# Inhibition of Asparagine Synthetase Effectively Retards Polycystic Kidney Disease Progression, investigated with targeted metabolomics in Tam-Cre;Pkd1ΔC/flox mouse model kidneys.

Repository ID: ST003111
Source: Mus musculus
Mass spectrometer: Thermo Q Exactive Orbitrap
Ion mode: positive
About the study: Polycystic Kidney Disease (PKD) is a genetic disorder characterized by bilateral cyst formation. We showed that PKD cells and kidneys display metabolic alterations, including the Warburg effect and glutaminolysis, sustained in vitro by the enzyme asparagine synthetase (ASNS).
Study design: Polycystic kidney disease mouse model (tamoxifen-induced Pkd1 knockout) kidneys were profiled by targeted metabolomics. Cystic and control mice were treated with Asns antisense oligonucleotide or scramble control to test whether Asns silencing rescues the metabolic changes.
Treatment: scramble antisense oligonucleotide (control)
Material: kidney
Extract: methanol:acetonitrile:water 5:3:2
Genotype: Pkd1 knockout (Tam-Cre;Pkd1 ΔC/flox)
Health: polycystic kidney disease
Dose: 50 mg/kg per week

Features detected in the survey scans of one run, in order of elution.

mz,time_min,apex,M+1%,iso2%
655.170,0.69,5.0e5,-,-
285.102,0.69,4.9e5,-,-
148.043,0.69,4.8e5,-,-
278.572,0.69,4.7e5,-,-
188.103,0.69,4.7e5,-,-
245.186,0.69,4.6e5,-,-
190.071,0.69,4.6e5,-,-
178.134,0.69,4.5e5,-,-
318.191,0.69,4.5e5,-,-
245.113,0.69,4.4e5,-,-
230.990,0.69,4.3e5,-,-
259.165,0.69,4.3e5,-,-
273.144,0.69,4.1e5,-,-
145.050,0.69,4.0e5,-,-
328.139,0.69,4.0e5,-,-
172.097,0.69,3.9e5,-,-
318.166,0.69,3.9e5,-,-
828.256,0.69,3.8e5,-,-
284.099,0.69,3.7e5,-,-
231.134,0.69,3.7e5,-,-
280.165,0.69,3.6e5,-,-
112.112,0.69,3.6e5,-,-
247.092,0.69,3.5e5,-,-
209.056,0.69,3.5e5,-,-
384.115,0.69,3.4e5,-,-
350.102,0.69,3.4e5,-,-
155.045,0.69,3.4e5,-,-
261.058,0.69,3.4e5,-,-
275.160,0.69,3.2e5,-,-
154.050,0.69,3.2e5,-,-
250.128,0.69,3.2e5,-,-
156.102,0.69,3.1e5,-,-
264.144,0.69,3.0e5,-,-
274.092,0.69,3.0e5,-,-
133.099,0.69,2.9e5,-,-
283.129,0.69,2.8e5,-,-
295.129,0.69,2.6e5,-,-
127.039,0.69,2.5e5,-,-
142.086,0.69,2.4e5,-,-
170.092,0.69,2.4e5,-,-
325.043,0.69,2.4e5,-,-
206.047,0.69,2.3e5,-,-
228.098,0.69,2.3e5,-,-
269.150,0.69,2.3e5,-,-
325.053,0.69,2.2e5,-,-
183.113,0.69,2.2e5,-,-
196.097,0.69,2.0e5,-,-
126.055,0.69,2.0e5,-,-
129.102,0.69,2.0e5,-,-
171.113,0.69,2.0e5,-,-
364.708,0.69,1.9e5,-,-
257.117,0.69,1.5e5,-,-
217.105,0.69,8.4e5,-,-
114.055,0.69,6.1e5,-,-
250.038,0.69,5.6e5,-,-
227.103,0.69,5.0e5,-,-
160.964,0.69,4.0e5,-,-
239.149,0.69,3.6e5,-,-
158.081,0.69,3.0e5,-,-
251.139,0.69,2.7e5,-,-
216.087,0.69,2.2e5,-,-
178.975,0.69,1.7e5,-,-
128.071,0.69,1.6e5,-,-
122.027,0.69,1.5e5,-,-
182.985,0.70,9.3e5,-,-
220.118,0.70,9.2e5,-,-
261.131,0.70,8.9e5,-,-
141.959,0.70,8.5e5,-,-
99.512,0.70,5.1e5,-,-
189.074,0.70,4.1e5,-,-
172.977,0.70,4.0e5,-,-
264.053,0.70,3.4e5,-,-
195.123,0.70,3.1e5,-,-
275.110,0.70,2.8e5,-,-
74.096,0.70,2.8e5,-,-
231.084,0.70,2.4e5,-,-
99.010,0.70,1.4e5,-,-
305.157,0.70,1.8e5,-,-
249.156,0.71,6.3e5,-,-
76.039,0.71,3.0e5,-,-
195.003,0.71,2.2e5,-,-
220.968,0.71,2.0e5,-,-
181.033,0.71,8.3e4,-,-
173.021,0.71,8.0e5,-,-
191.962,0.71,2.4e5,-,-
227.079,0.71,1.0e5,-,-
164.008,0.71,9.8e4,-,-
163.978,0.71,8.0e4,-,-
248.947,0.71,7.9e4,-,-
235.165,0.71,4.7e5,-,-
246.170,0.71,4.3e5,12,-
372.545,0.72,1.8e5,24,-
177.039,0.73,2.1e5,-,-
169.061,0.73,1.8e5,-,-
560.079,0.73,1.5e5,-,-
113.000,0.73,1.4e5,-,-
168.032,0.73,8.3e4,-,-
100.076,0.73,5.4e5,-,-
239.139,0.73,9.0e4,-,-
305.077,0.73,8.5e4,-,-
206.066,0.74,1.1e5,-,-
283.175,0.74,1.6e5,-,-
193.959,0.74,7.8e4,-,-
226.038,0.75,1.3e5,-,-
130.159,0.75,8.7e4,-,-
229.907,0.75,1.3e5,-,-
375.053,0.75,1.0e5,-,-
189.087,0.76,2.1e5,-,-
148.043,0.76,1.6e5,-,-
218.113,0.76,1.1e5,-,-
153.066,0.77,3.7e5,8,-
344.930,0.77,1.3e5,-,-
208.064,0.77,1.3e5,-,-
176.055,0.77,1.2e5,-,-
448.290,0.77,3.6e5,24,-
230.990,0.77,3.3e5,-,-
206.045,0.77,3.2e5,12,-
252.972,0.77,1.3e5,-,-
281.922,0.77,9.5e4,-,-
284.134,0.77,9.0e4,-,-
110.020,0.78,1.8e6,-,-
131.930,0.78,4.6e5,-,-
236.998,0.78,3.8e5,-,-
149.940,0.78,3.2e5,-,-
133.927,0.78,1.3e5,-,-
110.521,0.78,1.2e5,-,-
304.912,0.78,1.1e5,-,-
213.983,0.78,9.9e4,-,-
170.961,0.78,1.5e5,-,-
151.937,0.78,1.0e5,-,-
113.071,0.79,9.7e4,-,-
74.060,0.79,3.1e5,-,-
211.941,0.79,1.2e5,-,-
125.986,0.79,1.0e5,-,-
193.930,0.80,2.5e5,-,-
169.006,0.80,1.2e5,-,-
127.979,0.80,4.2e5,-,-
105.520,0.80,3.9e5,-,-
234.957,0.80,2.1e5,-,-
145.990,0.80,2.0e5,-,-
99.010,0.80,1.5e5,-,-
229.975,0.80,1.4e5,-,-
168.983,0.80,1.2e5,-,-
201.991,0.80,9.4e4,-,-
110.522,0.80,3.2e5,-,-
134.039,0.80,9.8e4,-,-
88.076,0.81,1.7e5,-,-
182.029,0.81,1.5e5,-,-
108.015,0.81,1.8e5,-,-
261.491,0.82,1.1e5,-,-
428.037,0.83,6.1e5,10,-
137.988,0.83,1.3e5,-,-
261.995,0.83,1.3e5,-,-
160.964,0.83,9.8e4,-,-
140.996,0.83,9.0e4,-,-
186.993,0.83,1.2e5,-,-
241.975,0.85,1.6e5,-,-
189.087,0.85,1.6e5,-,-
608.089,0.86,3.6e5,23,-
169.036,0.86,2.6e5,-,-
405.009,0.86,1.9e5,-,-
184.060,0.86,9.4e4,-,-
308.091,0.86,2.1e6,10,5
278.572,0.86,1.1e5,-,-
333.141,0.86,8.1e4,-,-
123.055,0.87,2.0e6,7,-
166.053,0.87,1.8e6,6,4
150.058,0.87,1.4e6,6,-
148.043,0.87,8.7e5,4,7
166.072,0.87,3.9e5,-,-
290.978,0.87,2.1e5,-,-
133.032,0.87,1.5e5,-,-
113.035,0.87,1.4e5,-,-
222.112,0.87,1.4e5,-,-
224.128,0.87,1.1e5,-,-
334.043,0.87,1.0e5,-,-
140.987,0.87,9.3e4,-,-
202.119,0.87,2.2e6,8,-
210.061,0.87,1.9e6,5,-
204.134,0.87,1.8e6,9,-
242.982,0.87,1.1e6,7,-
437.973,0.87,1.1e6,-,-
137.046,0.87,1.0e6,-,-
229.155,0.87,9.2e5,11,-
308.081,0.87,7.7e5,23,-
129.018,0.87,6.5e5,-,-
160.133,0.87,5.7e5,-,-
230.990,0.87,4.7e5,-,-
212.008,0.87,4.2e5,-,-
147.029,0.87,4.1e5,-,-
175.024,0.87,3.8e5,-,-
193.034,0.87,3.5e5,-,-
613.159,0.87,3.3e5,25,-
248.149,0.87,3.3e5,-,-
285.985,0.87,2.8e5,-,-
335.977,0.87,2.8e5,-,-
426.063,0.87,2.7e5,-,-
409.019,0.87,2.4e5,-,-
291.976,0.87,2.4e5,-,-
176.055,0.87,2.2e5,-,-
